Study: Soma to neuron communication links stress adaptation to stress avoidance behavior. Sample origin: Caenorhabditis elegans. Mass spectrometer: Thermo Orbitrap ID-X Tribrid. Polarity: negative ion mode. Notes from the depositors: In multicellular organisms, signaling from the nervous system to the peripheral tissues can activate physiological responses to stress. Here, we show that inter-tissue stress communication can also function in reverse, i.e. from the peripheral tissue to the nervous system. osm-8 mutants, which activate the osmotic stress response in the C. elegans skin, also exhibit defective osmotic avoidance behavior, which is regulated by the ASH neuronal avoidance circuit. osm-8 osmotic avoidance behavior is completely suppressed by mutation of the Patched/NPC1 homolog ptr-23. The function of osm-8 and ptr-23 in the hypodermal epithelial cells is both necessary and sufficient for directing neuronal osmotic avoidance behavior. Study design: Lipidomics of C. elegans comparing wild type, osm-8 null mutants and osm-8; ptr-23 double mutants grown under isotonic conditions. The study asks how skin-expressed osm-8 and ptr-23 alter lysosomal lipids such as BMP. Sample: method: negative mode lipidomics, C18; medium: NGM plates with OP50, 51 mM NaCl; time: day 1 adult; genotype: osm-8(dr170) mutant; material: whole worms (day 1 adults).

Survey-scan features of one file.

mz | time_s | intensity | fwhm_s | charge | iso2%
906.6216 | 817 | 1.2e5 | 9 | 1 | -
848.5410 | 817 | 1.1e5 | 8 | - | -
810.5644 | 817 | 1.0e5 | 12 | 1 | -
628.5523 | 818 | 7.5e4 | 8 | - | -
858.5822 | 818 | 4.7e4 | 20 | - | -
900.5936 | 818 | 4.3e4 | 9 | - | -
847.5806 | 818 | 3.8e4 | 9 | - | -
710.3135 | 820 | 1.7e5 | 9 | 1 | -
699.5198 | 820 | 9.4e4 | 23 | - | -
952.6244 | 820 | 6.6e4 | 9 | 1 | -
723.5197 | 820 | 5.3e4 | 6 | - | -
626.5359 | 821 | 1.1e5 | 14 | 1 | -
566.5148 | 821 | 5.2e4 | 11 | - | -
337.2358 | 823 | 4.9e4 | 38 | - | -
453.4308 | 823 | 4.4e4 | 8 | - | -
964.6242 | 824 | 1.3e5 | 9 | 1 | -
774.5433 | 824 | 6.4e4 | 6 | - | -
317.9765 | 824 | 4.3e4 | 30 | - | -
477.3063 | 826 | 5.2e4 | 11 | - | -
433.1711 | 826 | 4.1e4 | 17 | - | -
830.5307 | 828 | 2.6e5 | 9 | 1 | -
939.6641 | 828 | 2.4e5 | 9 | 1 | -
690.5071 | 828 | 2.0e5 | 9 | 1 | -
551.3070 | 828 | 4.3e4 | 43 | - | -
267.1600 | 828 | 4.2e4 | 44 | - | -
836.5407 | 829 | 1.1e5 | 6 | - | -
388.2053 | 829 | 6.2e4 | 222 | - | -
427.3424 | 829 | 5.2e4 | 38 | - | -
416.0216 | 829 | 4.9e4 | 52 | - | -
345.2278 | 831 | 1.1e5 | 367 | - | -
445.2802 | 831 | 7.5e4 | 47 | - | -
485.2751 | 831 | 6.0e4 | 343 | - | -
331.2124 | 831 | 5.0e4 | 21 | - | -
471.3322 | 831 | 4.9e4 | 21 | - | -
559.3484 | 831 | 4.9e4 | 253 | - | -
479.2494 | 831 | 4.8e4 | 107 | - | -
573.3275 | 831 | 4.7e4 | 70 | - | -
607.2969 | 831 | 4.7e4 | 11 | - | -
490.2735 | 831 | 4.2e4 | 18 | - | -
483.3686 | 831 | 3.9e4 | 27 | - | -
485.3115 | 831 | 3.7e4 | 37 | - | -
798.5257 | 832 | 2.1e5 | 17 | 1 | -
770.5696 | 832 | 1.5e5 | 11 | 1 | -
297.2069 | 832 | 6.7e4 | 24 | - | -
813.5278 | 832 | 6.2e4 | 9 | - | -
429.2854 | 832 | 5.7e4 | 37 | - | -
270.2154 | 832 | 5.6e4 | 50 | - | -
446.2473 | 832 | 5.2e4 | 24 | - | -
420.2316 | 832 | 5.2e4 | 114 | - | -
367.1758 | 832 | 5.0e4 | 91 | - | -
389.1448 | 832 | 5.0e4 | 149 | - | -
448.2265 | 832 | 4.8e4 | 78 | - | -
323.1497 | 832 | 4.6e4 | 23 | - | -
453.3581 | 832 | 4.5e4 | 41 | - | -
806.5906 | 834 | 2.0e5 | 11 | 1 | -
459.2595 | 834 | 1.6e5 | 44 | - | -
353.1965 | 834 | 7.0e4 | 120 | - | -
509.2600 | 834 | 6.6e4 | 102 | - | -
443.3010 | 834 | 6.0e4 | 210 | - | -
575.3432 | 834 | 6.0e4 | 37 | - | -
483.3322 | 834 | 5.4e4 | 23 | - | -
401.2903 | 834 | 5.4e4 | 26 | - | -
295.1548 | 834 | 5.3e4 | 14 | - | -
439.3060 | 834 | 5.3e4 | 14 | - | -
409.3318 | 834 | 4.6e4 | 32 | - | -
476.2579 | 834 | 4.2e4 | 44 | - | -
563.3069 | 834 | 4.0e4 | 53 | - | -
399.3111 | 834 | 3.9e4 | 11 | - | -
436.2265 | 834 | 3.7e4 | 40 | - | -
773.5700 | 835 | 2.5e5 | 9 | - | -
545.4571 | 835 | 1.9e5 | 9 | 1 | -
1486.0848 | 835 | 1.8e5 | 8 | 1 | 57
1460.0691 | 835 | 1.8e5 | 9 | 1 | 56
403.2333 | 835 | 1.6e5 | 75 | - | -
457.2803 | 835 | 9.7e4 | 32 | - | -
387.2748 | 835 | 5.8e4 | 87 | - | -
459.2959 | 835 | 5.6e4 | 116 | - | -
281.1029 | 835 | 5.3e4 | 120 | - | -
471.2959 | 835 | 5.1e4 | 29 | - | -
425.2904 | 835 | 4.8e4 | 30 | - | -
474.2422 | 835 | 4.7e4 | 40 | - | -
457.3166 | 835 | 4.6e4 | 24 | - | -
481.2287 | 835 | 4.5e4 | 43 | - | -
805.5336 | 835 | 4.5e4 | 11 | - | -
474.2858 | 835 | 4.5e4 | 40 | - | -
549.2548 | 835 | 4.4e4 | 67 | - | -
284.1219 | 835 | 4.3e4 | 99 | - | -
383.3162 | 835 | 4.1e4 | 8 | - | -
339.2172 | 835 | 4.1e4 | 21 | - | -
473.3115 | 835 | 3.8e4 | 14 | - | -
499.3635 | 835 | 3.8e4 | 15 | - | -
419.2282 | 837 | 2.2e5 | 419 | - | -
774.5665 | 837 | 2.0e5 | 11 | 1 | -
747.5537 | 837 | 1.7e5 | 8 | 1 | -
798.5632 | 837 | 1.2e5 | 9 | 1 | -
325.3110 | 837 | 5.6e4 | 8 | - | -
301.0927 | 837 | 5.5e4 | 143 | - | -
605.3176 | 837 | 4.9e4 | 46 | - | -
507.2807 | 837 | 4.9e4 | 84 | - | -
1490.1138 | 837 | 4.8e4 | 8 | - | -
373.2591 | 837 | 4.5e4 | 26 | - | -
772.5488 | 838 | 2.2e5 | 9 | 1 | -
700.5275 | 838 | 1.3e5 | 9 | 1 | -
803.6272 | 838 | 8.3e4 | 12 | 1 | -
801.5640 | 838 | 8.2e4 | 9 | 1 | -
849.5850 | 838 | 8.0e4 | 8 | - | -
906.5442 | 838 | 7.4e4 | 8 | - | -
520.2841 | 838 | 5.0e4 | 17 | - | -
543.2806 | 838 | 4.8e4 | 30 | - | -
455.3010 | 838 | 3.9e4 | 29 | - | -
790.4049 | 840 | 2.2e5 | 12 | 1 | -
914.6088 | 840 | 1.1e5 | 11 | 1 | -
303.1689 | 840 | 8.9e4 | 12 | - | -
261.1705 | 840 | 5.5e4 | 123 | - | -
577.2863 | 840 | 5.0e4 | 70 | - | -
435.1867 | 840 | 4.9e4 | 65 | - | -
395.3162 | 840 | 4.3e4 | 26 | - | -
537.3460 | 840 | 4.3e4 | 76 | - | -
453.2337 | 840 | 4.0e4 | 59 | - | -
729.4091 | 841 | 1.0e5 | 12 | 1 | -
565.2860 | 841 | 3.7e4 | 21 | - | -
462.2423 | 843 | 6.1e4 | 207 | - | -
577.3225 | 843 | 4.2e4 | 50 | - | -
383.1702 | 844 | 8.5e4 | 24 | - | -
273.9784 | 844 | 4.9e4 | 18 | - | -
376.2053 | 844 | 4.3e4 | 38 | - | -
372.1741 | 844 | 4.1e4 | 9 | - | -
603.3019 | 844 | 4.1e4 | 15 | - | -
513.3428 | 844 | 3.9e4 | 14 | - | -
451.2544 | 844 | 3.8e4 | 21 | - | -
847.5804 | 846 | 1.4e5 | 11 | 1 | -
362.1908 | 846 | 1.3e5 | 11 | - | -
830.5907 | 846 | 6.0e4 | 9 | - | -
820.5623 | 846 | 6.0e4 | 6 | - | -
633.3486 | 846 | 4.2e4 | 8 | - | -
1008.6122 | 847 | 7.7e4 | 8 | - | -
353.3056 | 847 | 4.8e4 | 20 | - | -
404.2366 | 847 | 4.4e4 | 12 | - | -
704.5229 | 849 | 1.2e5 | 9 | - | -
736.5279 | 849 | 1.1e5 | 12 | 1 | -
738.5444 | 849 | 6.6e4 | 14 | - | -
301.2171 | 849 | 4.7e4 | 38 | - | -
724.5279 | 850 | 2.7e5 | 9 | - | -
309.2797 | 850 | 4.3e4 | 37 | - | -
294.1790 | 850 | 3.8e4 | 31 | - | -
323.1497 | 850 | 3.7e4 | 11 | - | -
759.5531 | 853 | 1.5e5 | 8 | 1 | -
848.5409 | 853 | 9.7e4 | 8 | - | -
837.5265 | 853 | 5.3e4 | 6 | - | -
832.5466 | 855 | 1.8e5 | 8 | 1 | -
836.6122 | 855 | 5.7e4 | 11 | - | -
477.1972 | 855 | 4.5e4 | 11 | - | -
728.5229 | 855 | 4.4e4 | 8 | - | -
254.2205 | 855 | 3.8e4 | 43 | - | -
597.4916 | 856 | 1.9e5 | 9 | 1 | -
915.6404 | 856 | 1.7e5 | 14 | 1 | -
726.5429 | 856 | 1.0e5 | 8 | 1 | -
281.1757 | 856 | 4.1e4 | 91 | - | -
816.6194 | 858 | 1.2e5 | 12 | 1 | -
621.4731 | 858 | 5.1e4 | 6 | - | -
798.5256 | 859 | 1.5e5 | 8 | 1 | -
806.5907 | 859 | 6.3e4 | 6 | - | -
481.2285 | 859 | 4.9e4 | 32 | - | -
503.2126 | 859 | 4.0e4 | 23 | - | -
789.5638 | 861 | 5.9e4 | 8 | - | -
459.1867 | 861 | 5.2e4 | 41 | - | -
941.6274 | 861 | 4.2e4 | 15 | - | -
702.5515 | 863 | 2.0e5 | 8 | - | -
785.5303 | 863 | 1.1e5 | 14 | - | -
675.5329 | 863 | 1.1e5 | 6 | - | -
828.5749 | 863 | 1.0e5 | 12 | 1 | -
914.6090 | 863 | 1.0e5 | 8 | 1 | -
761.5931 | 863 | 8.4e4 | 6 | - | -
415.3061 | 863 | 4.9e4 | 49 | - | -
513.2333 | 863 | 3.8e4 | 8 | - | -
673.5042 | 864 | 2.7e5 | 9 | 1 | -
894.6216 | 864 | 9.8e4 | 9 | 1 | -
661.5045 | 864 | 8.1e4 | 12 | 1 | -
305.0229 | 864 | 4.6e4 | 8 | - | -
483.3687 | 864 | 3.8e4 | 12 | - | -
764.5588 | 866 | 8.8e4 | 6 | - | -
896.6373 | 866 | 8.3e4 | 8 | 1 | -
499.2545 | 866 | 3.8e4 | 17 | - | -
313.0783 | 867 | 2.7e5 | 8 | - | -
702.4945 | 867 | 1.2e5 | 11 | - | -
686.5116 | 867 | 8.3e4 | 8 | - | -
806.5318 | 867 | 6.5e4 | 8 | - | -
675.4750 | 867 | 6.4e4 | 8 | - | -
317.9765 | 867 | 4.6e4 | 41 | - | -
870.6213 | 869 | 2.3e5 | 12 | 1 | -
297.0469 | 869 | 9.3e4 | 8 | - | -
762.5432 | 869 | 7.3e4 | 11 | - | -
371.1342 | 869 | 4.3e4 | 17 | - | -
573.3276 | 869 | 4.0e4 | 34 | - | -
297.0973 | 869 | 3.8e4 | 34 | - | -
485.3116 | 870 | 4.9e4 | 35 | - | -
754.5380 | 872 | 1.1e5 | 9 | - | -
738.5436 | 872 | 1.0e5 | 14 | 1 | -
423.3839 | 872 | 5.9e4 | 84 | - | -
906.5440 | 872 | 4.7e4 | 6 | - | -
402.2210 | 872 | 4.2e4 | 32 | - | -
603.3382 | 872 | 3.7e4 | 12 | - | -
786.5262 | 873 | 1.1e5 | 8 | - | -
812.5790 | 873 | 5.9e4 | 6 | - | -
848.6452 | 875 | 1.4e5 | 9 | 1 | -
1474.0849 | 875 | 8.9e4 | 9 | 1 | -
760.5491 | 875 | 6.9e4 | 8 | - | -
453.2337 | 875 | 4.6e4 | 50 | - | -
471.2960 | 875 | 4.2e4 | 37 | - | -
323.1498 | 875 | 4.1e4 | 29 | - | -
467.3374 | 875 | 3.9e4 | 12 | - | -
543.2806 | 875 | 3.9e4 | 17 | - | -
295.1547 | 875 | 3.8e4 | 35 | - | -
357.1186 | 875 | 3.8e4 | 11 | - | -
868.5672 | 876 | 1.3e5 | 8 | 1 | -
685.5978 | 876 | 1.2e5 | 6 | - | -
921.6535 | 876 | 1.1e5 | 8 | 1 | -
947.6665 | 876 | 1.1e5 | 8 | - | -
1462.0837 | 876 | 8.9e4 | 6 | - | -
842.6264 | 876 | 8.0e4 | 9 | - | -
894.5438 | 876 | 7.8e4 | 8 | - | -
884.6375 | 876 | 6.0e4 | 11 | - | -
545.3326 | 876 | 5.7e4 | 26 | - | -
820.6064 | 878 | 1.3e5 | 11 | 1 | -
631.4787 | 878 | 1.2e5 | 6 | - | -
816.5748 | 878 | 6.1e4 | 8 | - | -
453.3582 | 878 | 4.7e4 | 26 | - | -
503.2130 | 878 | 4.3e4 | 12 | - | -
309.1341 | 878 | 4.2e4 | 27 | - | -
830.6268 | 879 | 9.0e4 | 6 | - | -
772.5856 | 879 | 7.2e4 | 8 | - | -
575.3433 | 879 | 5.6e4 | 70 | - | -
443.3010 | 881 | 5.3e4 | 123 | - | -
607.3332 | 881 | 4.4e4 | 17 | - | -
405.2490 | 881 | 4.4e4 | 32 | - | -
416.0215 | 881 | 4.2e4 | 14 | - | -
687.5196 | 882 | 1.3e5 | 15 | - | -
731.5688 | 882 | 1.0e5 | 8 | 1 | -
573.2912 | 882 | 7.1e4 | 119 | - | -
325.1291 | 882 | 7.1e4 | 550 | - | -
519.3171 | 882 | 6.2e4 | 11 | - | -
409.2955 | 882 | 5.4e4 | 21 | - | -
469.3531 | 882 | 5.4e4 | 114 | - | -
559.3483 | 882 | 5.2e4 | 49 | - | -
395.3162 | 882 | 5.1e4 | 50 | - | -
427.3424 | 882 | 4.9e4 | 21 | - | -
353.3057 | 882 | 4.7e4 | 52 | - | -
461.3116 | 882 | 4.3e4 | 30 | - | -
362.1897 | 882 | 4.1e4 | 27 | - | -
399.3111 | 882 | 4.0e4 | 29 | - | -
469.2802 | 882 | 4.0e4 | 15 | - | -
801.5278 | 884 | 1.3e5 | 14 | - | -
725.5357 | 884 | 1.3e5 | 12 | - | -
784.5826 | 884 | 7.5e4 | 9 | - | -
455.3374 | 884 | 5.4e4 | 161 | - | -
474.2423 | 884 | 4.8e4 | 21 | - | -
401.2904 | 884 | 4.5e4 | 14 | - | -
483.3322 | 884 | 4.2e4 | 32 | - | -
344.1792 | 884 | 3.8e4 | 18 | - | -
844.6056 | 885 | 1.5e5 | 9 | 1 | -
780.5538 | 885 | 9.6e4 | 15 | 1 | -
834.5771 | 885 | 7.4e4 | 11 | 1 | -
448.2265 | 885 | 5.1e4 | 38 | - | -
267.1600 | 885 | 5.0e4 | 30 | - | -
593.3175 | 885 | 4.2e4 | 41 | - | -
551.3069 | 885 | 3.8e4 | 34 | - | -
469.2438 | 885 | 3.7e4 | 46 | - | -
527.2858 | 885 | 3.7e4 | 9 | - | -
861.5967 | 887 | 1.5e5 | 12 | 1 | -
920.6373 | 887 | 6.4e4 | 9 | - | -
253.1807 | 887 | 4.8e4 | 21 | - | -
914.6087 | 887 | 4.7e4 | 11 | - | -
389.2540 | 887 | 4.4e4 | 34 | - | -
321.1917 | 887 | 4.3e4 | 85 | - | -
483.3686 | 887 | 4.3e4 | 21 | - | -
382.3403 | 887 | 4.1e4 | 24 | - | -
1022.6275 | 888 | 8.3e4 | 9 | - | -
478.2372 | 888 | 5.6e4 | 82 | - | -
425.2905 | 888 | 5.2e4 | 78 | - | -
284.1219 | 888 | 3.9e4 | 29 | - | -
688.5273 | 890 | 2.1e5 | 9 | 1 | -
740.5594 | 890 | 1.2e5 | 9 | - | -
301.2171 | 890 | 5.1e4 | 58 | - | -
800.5802 | 890 | 4.7e4 | 14 | - | -
953.6794 | 891 | 9.0e4 | 8 | - | -
796.5464 | 891 | 8.6e4 | 9 | 1 | -
682.5983 | 891 | 6.2e4 | 8 | - | -
373.2591 | 891 | 4.1e4 | 9 | - | -
572.4317 | 893 | 2.7e5 | 9 | 1 | -
841.6033 | 893 | 1.3e5 | 6 | - | -
704.5228 | 895 | 1.4e5 | 8 | 1 | -
677.5313 | 895 | 4.9e4 | 8 | - | -
674.5122 | 896 | 1.1e5 | 6 | - | -
812.5790 | 896 | 9.9e4 | 8 | - | -
874.5562 | 896 | 8.6e4 | 6 | - | -
295.1549 | 896 | 4.5e4 | 14 | - | -
812.5416 | 898 | 2.5e5 | 11 | 1 | -
870.5831 | 898 | 1.0e5 | 8 | - | -
894.5439 | 898 | 4.4e4 | 8 | - | -
455.3010 | 898 | 4.4e4 | 14 | - | -
808.5464 | 899 | 1.8e5 | 8 | 1 | -
598.5162 | 899 | 1.8e5 | 9 | 1 | -
816.5750 | 899 | 1.4e5 | 9 | 1 | -
820.6055 | 899 | 1.3e5 | 9 | 1 | -
695.5027 | 899 | 9.0e4 | 6 | - | -
848.6500 | 899 | 7.5e4 | 8 | - | -
455.2646 | 899 | 5.9e4 | 64 | - | -
281.1758 | 899 | 4.0e4 | 12 | - | -
738.5436 | 901 | 2.2e5 | 18 | 1 | -
397.2590 | 901 | 5.5e4 | 78 | - | -
289.0305 | 901 | 4.2e4 | 43 | - | -
675.5195 | 902 | 1.4e5 | 17 | - | -
416.2367 | 902 | 5.9e4 | 132 | - | -
577.2864 | 902 | 5.2e4 | 14 | - | -
371.1340 | 902 | 4.4e4 | 29 | - | -
452.1772 | 902 | 4.1e4 | 11 | - | -
476.2579 | 902 | 3.9e4 | 15 | - | -
446.2473 | 902 | 3.9e4 | 29 | - | -
850.5566 | 904 | 1.4e5 | 8 | 1 | -
672.5778 | 904 | 1.3e5 | 6 | - | -
899.6456 | 904 | 9.4e4 | 11 | 1 | -
748.3854 | 905 | 1.8e5 | 6 | - | -
784.5849 | 905 | 1.5e5 | 11 | 1 | -
966.6404 | 905 | 6.6e4 | 6 | - | -
782.5306 | 907 | 9.3e4 | 6 | - | -
745.5383 | 907 | 7.9e4 | 6 | - | -
832.5462 | 910 | 1.6e5 | 8 | - | -
800.5800 | 910 | 6.2e4 | 8 | - | -
289.9981 | 910 | 4.5e4 | 133 | - | -
317.9766 | 910 | 4.1e4 | 12 | - | -
822.5622 | 911 | 1.5e5 | 6 | - | -
797.6115 | 911 | 6.6e4 | 6 | - | -
499.3273 | 911 | 4.6e4 | 15 | - | -
780.5538 | 913 | 1.2e5 | 8 | - | -
681.5668 | 913 | 8.4e4 | 6 | - | -
851.6309 | 913 | 6.1e4 | 11 | - | -
489.3065 | 913 | 4.2e4 | 11 | - | -
561.2548 | 913 | 4.2e4 | 26 | - | -
302.1689 | 913 | 4.2e4 | 29 | - | -
764.5589 | 914 | 1.6e5 | 11 | 1 | -
676.5275 | 914 | 1.4e5 | 9 | - | -
637.5044 | 914 | 1.3e5 | 11 | - | -
355.2122 | 914 | 8.1e4 | 32 | - | -
411.3475 | 914 | 7.7e4 | 15 | - | -
515.3221 | 914 | 7.0e4 | 114 | - | -
457.3166 | 914 | 6.3e4 | 30 | - | -
445.2803 | 914 | 6.3e4 | 32 | - | -
411.2020 | 914 | 5.5e4 | 349 | - | -
563.3070 | 914 | 5.2e4 | 65 | - | -
633.3486 | 914 | 4.8e4 | 15 | - | -
520.2840 | 914 | 4.7e4 | 18 | - | -
507.2808 | 914 | 4.5e4 | 53 | - | -
448.2265 | 914 | 4.4e4 | 15 | - | -
603.3380 | 914 | 4.4e4 | 12 | - | -
537.2549 | 914 | 4.1e4 | 17 | - | -
545.3329 | 914 | 3.7e4 | 33 | - | -
815.5431 | 916 | 2.4e5 | 9 | 1 | -
814.5954 | 916 | 1.7e5 | 8 | 1 | -
789.5273 | 916 | 7.2e4 | 11 | - | -
427.2697 | 916 | 7.1e4 | 44 | - | -
573.3277 | 916 | 6.7e4 | 27 | - | -
339.2537 | 916 | 6.4e4 | 117 | - | -
353.1601 | 916 | 6.0e4 | 195 | - | -
416.2004 | 916 | 5.5e4 | 38 | - | -
806.5906 | 916 | 5.5e4 | 8 | - | -
345.1187 | 916 | 5.2e4 | 73 | - | -
565.2864 | 916 | 5.1e4 | 26 | - | -
415.1604 | 916 | 4.9e4 | 82 | - | -
270.2154 | 916 | 4.9e4 | 40 | - | -
257.2120 | 916 | 4.7e4 | 30 | - | -
288.1169 | 916 | 4.6e4 | 30 | - | -
587.3069 | 916 | 4.4e4 | 40 | - | -
429.3218 | 916 | 4.4e4 | 14 | - | -
603.3020 | 916 | 4.3e4 | 18 | - | -
549.2547 | 916 | 4.3e4 | 29 | - | -
453.3581 | 916 | 4.1e4 | 8 | - | -
435.1868 | 916 | 4.0e4 | 24 | - | -
770.6129 | 917 | 1.9e5 | 11 | 1 | -
383.2798 | 917 | 1.1e5 | 108 | - | -
850.6287 | 917 | 9.5e4 | 14 | - | -
1488.0989 | 917 | 8.6e4 | 6 | - | -
589.2862 | 917 | 7.2e4 | 47 | - | -
467.3737 | 917 | 6.8e4 | 21 | - | -
357.2642 | 917 | 6.8e4 | 49 | - | -
391.2332 | 917 | 6.8e4 | 84 | - | -
477.3065 | 917 | 5.5e4 | 58 | - | -
507.3537 | 917 | 4.7e4 | 12 | - | -
513.2702 | 917 | 4.6e4 | 67 | - | -
321.1916 | 917 | 4.3e4 | 38 | - | -
503.2130 | 917 | 4.1e4 | 37 | - | -
579.3021 | 917 | 4.0e4 | 14 | - | -
283.2556 | 917 | 3.9e4 | 17 | - | -
415.3061 | 917 | 3.7e4 | 24 | - | -
489.2337 | 919 | 1.3e5 | 113 | - | -
833.6099 | 919 | 1.2e5 | 11 | - | -
820.6061 | 919 | 1.1e5 | 8 | - | -
355.1394 | 919 | 8.0e4 | 149 | - | -
339.1809 | 919 | 6.8e4 | 174 | - | -
471.2960 | 919 | 6.7e4 | 21 | - | -
346.1584 | 919 | 6.6e4 | 123 | - | -
